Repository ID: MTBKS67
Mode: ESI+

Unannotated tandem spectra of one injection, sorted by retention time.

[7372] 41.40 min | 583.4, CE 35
Very strong (>60%): 491.4
Medium (5-25%): 221.1, 377.4, 385.4, 399.3, 425.3, 565.3
Weak (<5%): 207.3, 247.2, 477.4

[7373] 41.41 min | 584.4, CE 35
Very strong (>60%): 492.3
Strong (25-60%): 491.3
Medium (5-25%): 221.4, 377.2, 400.4, 425.3, 426.4, 478.3, 565.4, 566.4

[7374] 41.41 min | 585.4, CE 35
Very strong (>60%): 493.3
Strong (25-60%): 492.3
Medium (5-25%): 221.3, 222.2, 426.2, 427.2, 479.4, 567.5
Weak (<5%): 491.3, 549.4

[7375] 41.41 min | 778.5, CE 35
Very strong (>60%): 500.4, 518.3
Strong (25-60%): 637.3, 687.8, 734.8, 759.5
Medium (5-25%): 502.4, 604.7, 613.3, 681.4

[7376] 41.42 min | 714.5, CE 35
Very strong (>60%): 573.4

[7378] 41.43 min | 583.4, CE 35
Very strong (>60%): 491.3
Medium (5-25%): 221.2, 377.3, 399.3, 425.2, 477.3, 565.4
Weak (<5%): 209.3, 247.3, 385.3

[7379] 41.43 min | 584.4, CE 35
Very strong (>60%): 492.3
Strong (25-60%): 491.3
Medium (5-25%): 221.1, 426.4, 566.3
Weak (<5%): 222.2, 378.3, 400.2, 425.3, 478.4

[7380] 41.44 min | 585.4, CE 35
Very strong (>60%): 493.3
Strong (25-60%): 492.4
Medium (5-25%): 221.1, 222.1, 401.5, 426.3, 427.3, 491.3, 566.3, 567.4

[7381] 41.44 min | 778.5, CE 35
Very strong (>60%): 500.4
Strong (25-60%): 452.9, 510.7, 518.1, 543.4, 553.7, 719.4
Medium (5-25%): 595.5, 616.1, 755.6

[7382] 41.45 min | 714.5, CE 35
Very strong (>60%): 573.4

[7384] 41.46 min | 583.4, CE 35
Very strong (>60%): 491.3
Medium (5-25%): 221.2, 377.3, 385.3, 399.3, 425.3, 477.4, 565.3
Weak (<5%): 207.2, 209.2

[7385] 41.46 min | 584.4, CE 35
Very strong (>60%): 492.3
Strong (25-60%): 491.4
Medium (5-25%): 221.2, 222.2, 425.3, 426.3, 478.4, 566.4
Weak (<5%): 378.3, 400.3

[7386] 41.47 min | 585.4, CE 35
Very strong (>60%): 493.4
Strong (25-60%): 492.3, 566.4, 567.5
Medium (5-25%): 221.2, 222.2, 223.2, 378.3, 426.3, 491.4

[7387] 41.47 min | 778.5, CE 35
Very strong (>60%): 500.3
Strong (25-60%): 518.3
Medium (5-25%): 261.4, 605.0, 636.5, 637.4, 639.8, 666.8, 759.4, 760.4

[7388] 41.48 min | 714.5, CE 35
Very strong (>60%): 573.3

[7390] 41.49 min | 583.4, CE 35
Very strong (>60%): 491.3
Medium (5-25%): 221.3, 399.3, 425.3, 477.3, 565.3
Weak (<5%): 209.2, 261.1, 377.2, 385.4

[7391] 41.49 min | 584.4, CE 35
Very strong (>60%): 492.3
Strong (25-60%): 491.3
Medium (5-25%): 221.1, 222.2, 400.3, 426.3, 548.3, 566.4
Weak (<5%): 386.2, 565.4

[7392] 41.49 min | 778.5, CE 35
Very strong (>60%): 500.3
Strong (25-60%): 518.4, 595.4, 637.3, 760.7
Medium (5-25%): 453.3, 599.4, 615.6, 726.4, 740.7

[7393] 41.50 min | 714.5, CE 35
Very strong (>60%): 573.4

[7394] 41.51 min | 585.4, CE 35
Very strong (>60%): 493.3
Strong (25-60%): 492.2, 567.4
Medium (5-25%): 221.3, 222.2, 378.4, 379.3, 426.3, 427.3, 566.4

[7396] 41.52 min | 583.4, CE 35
Very strong (>60%): 491.3
Medium (5-25%): 221.2, 377.2, 385.3, 399.3, 425.4, 477.4, 565.3
Weak (<5%): 364.2, 547.3

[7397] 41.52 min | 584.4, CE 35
Very strong (>60%): 491.3, 492.4
Medium (5-25%): 221.1, 222.2, 377.3, 425.2, 426.3, 478.3, 565.3, 566.4

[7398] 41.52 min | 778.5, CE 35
Very strong (>60%): 500.3
Strong (25-60%): 518.1
Medium (5-25%): 489.4, 498.9, 516.4, 594.4, 595.2, 603.9, 719.5, 759.2

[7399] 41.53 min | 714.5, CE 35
Very strong (>60%): 573.4

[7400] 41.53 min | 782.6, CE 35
Very strong (>60%): 567.6, 735.9
Strong (25-60%): 382.1, 502.1, 560.9, 739.4
Medium (5-25%): 228.2, 467.9, 470.7, 520.4

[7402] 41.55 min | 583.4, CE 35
Very strong (>60%): 491.3
Medium (5-25%): 221.1, 385.3, 399.4, 425.4, 565.4
Weak (<5%): 209.3, 377.3, 477.4, 547.4

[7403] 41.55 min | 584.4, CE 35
Very strong (>60%): 492.4
Strong (25-60%): 491.3
Medium (5-25%): 221.3, 222.3, 377.3, 386.4, 425.3, 426.3, 565.3, 566.5

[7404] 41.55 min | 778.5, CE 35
Very strong (>60%): 500.3, 518.4
Strong (25-60%): 359.2, 574.5, 596.7, 598.3, 605.6, 682.1, 733.0, 760.4

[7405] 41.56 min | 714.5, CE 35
Very strong (>60%): 573.4

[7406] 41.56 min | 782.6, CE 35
Very strong (>60%): 289.7, 520.0, 553.5, 554.4, 610.4
Strong (25-60%): 502.4, 512.6, 641.4, 643.5, 736.3

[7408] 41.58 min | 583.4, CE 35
Very strong (>60%): 491.3
Medium (5-25%): 221.2, 399.4, 425.2, 565.4
Weak (<5%): 209.3, 364.2, 377.3, 385.4, 477.4

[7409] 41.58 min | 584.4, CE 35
Very strong (>60%): 492.3
Strong (25-60%): 491.3, 566.4
Medium (5-25%): 221.2, 222.2, 377.3, 400.3, 425.3, 426.4, 565.4

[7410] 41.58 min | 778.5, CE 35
Very strong (>60%): 500.4
Strong (25-60%): 518.3
Medium (5-25%): 319.3, 422.8, 595.6, 637.5, 649.6, 735.3, 742.6, 763.0

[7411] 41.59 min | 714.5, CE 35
Very strong (>60%): 573.4

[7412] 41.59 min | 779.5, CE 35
Very strong (>60%): 500.4
Strong (25-60%): 518.4
Medium (5-25%): 455.3, 501.2, 519.3, 595.4, 596.6, 616.8, 638.3, 719.6

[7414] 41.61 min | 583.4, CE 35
Very strong (>60%): 491.4
Medium (5-25%): 221.2, 377.2, 385.1, 399.3, 425.3, 490.8, 565.4
Weak (<5%): 209.3, 477.3

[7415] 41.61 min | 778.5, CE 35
Very strong (>60%): 500.5
Strong (25-60%): 518.2, 719.4
Medium (5-25%): 436.1, 551.5, 616.1, 619.6, 686.2, 742.2, 757.0

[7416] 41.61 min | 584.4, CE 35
Very strong (>60%): 492.4
Strong (25-60%): 566.4
Medium (5-25%): 221.3, 378.2, 425.4, 426.3, 491.3, 565.4
Weak (<5%): 209.2, 548.5

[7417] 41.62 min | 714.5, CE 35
Very strong (>60%): 573.4

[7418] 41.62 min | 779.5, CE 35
Very strong (>60%): 500.4
Strong (25-60%): 518.4, 519.4, 747.5
Medium (5-25%): 317.3, 501.3, 596.5, 664.5, 719.2, 734.8

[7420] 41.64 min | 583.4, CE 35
Very strong (>60%): 491.3
Medium (5-25%): 221.1, 385.2, 399.3, 425.3, 477.5, 565.3
Weak (<5%): 235.2, 364.3, 377.3

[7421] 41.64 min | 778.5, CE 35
Very strong (>60%): 500.4
Strong (25-60%): 518.2, 595.1
Medium (5-25%): 371.0, 498.2, 567.5, 635.8, 637.3, 700.4, 719.4

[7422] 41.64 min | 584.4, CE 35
Very strong (>60%): 492.3
Strong (25-60%): 491.3, 566.4
Medium (5-25%): 221.3, 222.2, 377.3, 378.3, 425.3, 426.4, 565.4

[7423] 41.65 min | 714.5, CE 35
Very strong (>60%): 573.3

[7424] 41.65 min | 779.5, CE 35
Very strong (>60%): 500.2
Strong (25-60%): 501.3, 518.3
Medium (5-25%): 231.4, 423.1, 498.4, 519.4, 682.6, 719.4
Weak (<5%): 657.8

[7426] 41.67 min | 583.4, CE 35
Very strong (>60%): 491.3
Medium (5-25%): 221.2, 399.4, 425.3, 477.3, 565.4
Weak (<5%): 377.3, 385.3, 509.3, 547.2

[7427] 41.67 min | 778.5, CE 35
Very strong (>60%): 518.4
Medium (5-25%): 500.2, 526.3, 550.1, 585.3, 617.0, 648.2, 719.4
Weak (<5%): 323.0, 455.5

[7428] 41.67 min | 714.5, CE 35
Very strong (>60%): 573.4

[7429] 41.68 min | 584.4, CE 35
Very strong (>60%): 492.3
Strong (25-60%): 491.3, 566.4
Medium (5-25%): 209.2, 221.2, 378.4, 425.3, 426.3, 478.3, 565.3

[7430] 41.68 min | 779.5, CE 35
Very strong (>60%): 500.4, 518.3
Strong (25-60%): 617.4
Medium (5-25%): 455.1, 501.3, 519.5, 555.2, 599.4, 651.1, 676.3

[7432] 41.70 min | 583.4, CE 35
Very strong (>60%): 491.4
Medium (5-25%): 221.2, 385.2, 399.4, 425.3, 565.4
Weak (<5%): 209.2, 377.3, 477.3, 547.5

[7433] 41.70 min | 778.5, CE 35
Very strong (>60%): 500.3
Strong (25-60%): 518.3
Medium (5-25%): 517.5, 521.5, 551.2, 595.5, 636.3, 639.1, 714.7, 716.9

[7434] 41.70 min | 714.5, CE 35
Very strong (>60%): 573.4

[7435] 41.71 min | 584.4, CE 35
Very strong (>60%): 492.4
Strong (25-60%): 491.4, 566.5
Medium (5-25%): 221.2, 222.2, 400.3, 426.3, 478.5, 548.4, 565.4

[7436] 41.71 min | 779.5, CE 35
Very strong (>60%): 500.7, 513.7, 617.3
Strong (25-60%): 501.5, 518.2, 519.3, 529.2, 639.7, 733.8, 749.3

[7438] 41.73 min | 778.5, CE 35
Very strong (>60%): 500.4
Strong (25-60%): 518.2
Medium (5-25%): 441.3, 554.4, 595.4, 691.5, 719.6, 734.2, 746.6
Weak (<5%): 373.3

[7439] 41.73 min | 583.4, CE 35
Very strong (>60%): 491.4
Medium (5-25%): 221.3, 385.4, 399.3, 425.4, 477.3, 565.4
Weak (<5%): 209.3, 364.2, 377.2

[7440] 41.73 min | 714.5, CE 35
Very strong (>60%): 573.4

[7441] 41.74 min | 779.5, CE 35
Very strong (>60%): 500.2
Strong (25-60%): 501.4, 518.4, 566.9
Medium (5-25%): 466.7, 519.3, 595.3, 638.5, 701.5, 760.2

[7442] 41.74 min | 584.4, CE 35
Very strong (>60%): 492.4
Strong (25-60%): 491.5, 566.4
Medium (5-25%): 221.3, 222.3, 378.2, 386.3, 400.3, 426.3, 565.4

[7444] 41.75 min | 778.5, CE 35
Very strong (>60%): 500.3
Strong (25-60%): 518.4
Medium (5-25%): 307.5, 441.0, 467.3, 553.4, 734.6, 745.4, 759.2
Weak (<5%): 337.3

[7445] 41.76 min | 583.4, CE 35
Very strong (>60%): 491.3
Medium (5-25%): 221.1, 425.2, 565.4
Weak (<5%): 209.1, 364.2, 377.2, 385.3, 399.2, 477.2

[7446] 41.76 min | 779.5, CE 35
Very strong (>60%): 500.3
Strong (25-60%): 501.4, 518.5, 519.4
Medium (5-25%): 456.8, 517.8, 595.2, 611.5, 719.2, 735.4

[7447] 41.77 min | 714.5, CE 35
Very strong (>60%): 573.4

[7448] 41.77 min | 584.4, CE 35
Very strong (>60%): 492.3
Strong (25-60%): 491.3
Medium (5-25%): 221.2, 222.2, 378.4, 426.4, 478.3, 565.4, 566.4
Weak (<5%): 548.3

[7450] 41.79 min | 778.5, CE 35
Very strong (>60%): 500.5
Medium (5-25%): 338.4, 496.4, 498.4, 502.4, 518.4, 599.4, 636.0, 759.4
Weak (<5%): 745.5

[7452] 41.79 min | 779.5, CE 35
Very strong (>60%): 500.4
Strong (25-60%): 518.2, 519.3
Medium (5-25%): 289.2, 501.4, 573.4, 595.5, 663.9, 719.9, 720.6

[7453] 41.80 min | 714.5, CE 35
Very strong (>60%): 573.4

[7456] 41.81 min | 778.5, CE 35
Very strong (>60%): 500.2
Strong (25-60%): 518.4, 704.0
Medium (5-25%): 595.7, 673.7, 675.2, 717.4, 728.5, 760.2
Weak (<5%): 477.3

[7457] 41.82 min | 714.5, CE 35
Very strong (>60%): 573.4

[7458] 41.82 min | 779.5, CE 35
Very strong (>60%): 500.2, 518.5
Strong (25-60%): 501.4
Medium (5-25%): 442.1, 595.3, 596.4, 682.5, 732.8, 744.4, 761.1

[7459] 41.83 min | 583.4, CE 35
Very strong (>60%): 491.4
Medium (5-25%): 221.2, 399.3, 425.3, 565.3
Weak (<5%): 203.1, 364.3, 377.4, 385.3, 547.3

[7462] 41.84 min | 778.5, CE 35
Very strong (>60%): 500.4
Medium (5-25%): 516.6, 518.0, 760.8
Weak (<5%): 441.4, 637.3

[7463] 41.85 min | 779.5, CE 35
Very strong (>60%): 500.4
Strong (25-60%): 501.4, 518.5, 553.4
Medium (5-25%): 317.0, 490.2, 517.9, 559.7, 719.4, 760.5

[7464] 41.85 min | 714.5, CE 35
Very strong (>60%): 573.4

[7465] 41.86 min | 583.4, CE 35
Very strong (>60%): 491.3
Medium (5-25%): 221.2, 377.3, 385.3, 399.2, 425.3, 477.2, 565.3
Weak (<5%): 195.1, 207.3

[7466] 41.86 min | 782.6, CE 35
Very strong (>60%): 502.4, 736.1, 764.4
Strong (25-60%): 319.5, 520.4, 589.1, 595.4, 641.3, 708.2, 726.7

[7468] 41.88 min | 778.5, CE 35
Very strong (>60%): 500.4, 518.2
Strong (25-60%): 760.5
Medium (5-25%): 317.2, 492.3, 595.6, 614.5, 636.3, 719.5, 734.8

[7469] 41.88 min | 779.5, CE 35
Very strong (>60%): 500.3
Strong (25-60%): 518.3
Medium (5-25%): 501.4, 519.4, 585.4, 600.5, 624.8, 636.1, 710.8, 769.8

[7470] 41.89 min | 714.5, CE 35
Very strong (>60%): 573.4

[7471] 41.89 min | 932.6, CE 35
Very strong (>60%): 752.1, 901.0, 914.3
Strong (25-60%): 592.9, 640.3, 782.4, 876.6
Medium (5-25%): 760.3, 770.2, 904.1

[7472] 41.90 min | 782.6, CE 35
Very strong (>60%): 502.3
Strong (25-60%): 764.4
Medium (5-25%): 622.3, 655.9, 707.7, 736.2, 746.1, 754.6, 759.4, 760.7

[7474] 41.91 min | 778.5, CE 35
Very strong (>60%): 500.4
Strong (25-60%): 518.5, 760.2
Medium (5-25%): 488.5, 502.1, 522.5, 554.2, 632.3, 727.2, 754.4

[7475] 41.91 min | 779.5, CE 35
Very strong (>60%): 500.3
Strong (25-60%): 501.3, 518.3, 567.6, 596.7, 697.5
Medium (5-25%): 249.2, 585.3, 719.2, 720.6

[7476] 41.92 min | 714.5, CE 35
Very strong (>60%): 573.4

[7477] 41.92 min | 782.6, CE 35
Very strong (>60%): 502.3, 736.4
Strong (25-60%): 585.4, 610.5, 641.6, 707.9, 759.9, 763.9
Medium (5-25%): 520.5, 623.7

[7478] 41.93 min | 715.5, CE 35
Very strong (>60%): 574.4
Medium (5-25%): 573.5

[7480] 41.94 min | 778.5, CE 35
Very strong (>60%): 500.4
Medium (5-25%): 501.5, 518.3, 573.4, 645.1, 759.9
Weak (<5%): 454.2, 668.2, 674.0

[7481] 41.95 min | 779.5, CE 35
Very strong (>60%): 500.4, 518.2
Strong (25-60%): 501.4
Medium (5-25%): 519.2, 617.2, 631.0, 638.6, 707.6, 735.8, 761.4

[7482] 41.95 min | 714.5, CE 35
Very strong (>60%): 573.3

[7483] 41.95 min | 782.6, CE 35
Very strong (>60%): 502.3, 520.3, 651.6
Strong (25-60%): 453.4, 501.5, 599.4, 610.4, 736.2, 741.1, 762.5

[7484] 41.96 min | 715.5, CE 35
Very strong (>60%): 574.3

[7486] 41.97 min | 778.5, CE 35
Very strong (>60%): 500.4
Medium (5-25%): 450.3, 518.4, 533.5, 615.4, 668.3, 674.5, 700.5, 716.4, 760.0

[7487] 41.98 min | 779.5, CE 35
Very strong (>60%): 500.3, 518.3
Strong (25-60%): 501.4
Medium (5-25%): 439.1, 449.3, 519.3, 691.7, 720.5, 735.2, 751.0

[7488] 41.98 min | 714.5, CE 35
Very strong (>60%): 573.4

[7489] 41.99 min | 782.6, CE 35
Very strong (>60%): 502.4, 705.7, 736.3
Strong (25-60%): 421.3, 520.5, 577.2, 599.7, 641.6, 706.5, 732.8

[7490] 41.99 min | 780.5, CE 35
Very strong (>60%): 501.3
Strong (25-60%): 455.1, 500.2, 502.3, 519.6, 613.4, 618.3, 641.1
Medium (5-25%): 595.6, 744.3

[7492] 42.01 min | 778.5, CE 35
Very strong (>60%): 500.3
Strong (25-60%): 489.4, 518.2, 674.5
Medium (5-25%): 236.3, 583.1, 595.6, 605.3, 719.4, 760.9

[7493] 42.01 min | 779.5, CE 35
Very strong (>60%): 500.3
Strong (25-60%): 518.3
Medium (5-25%): 501.4, 595.2, 739.5, 760.9
Weak (<5%): 361.2, 519.3, 596.7, 719.4

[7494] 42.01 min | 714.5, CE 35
Very strong (>60%): 573.4
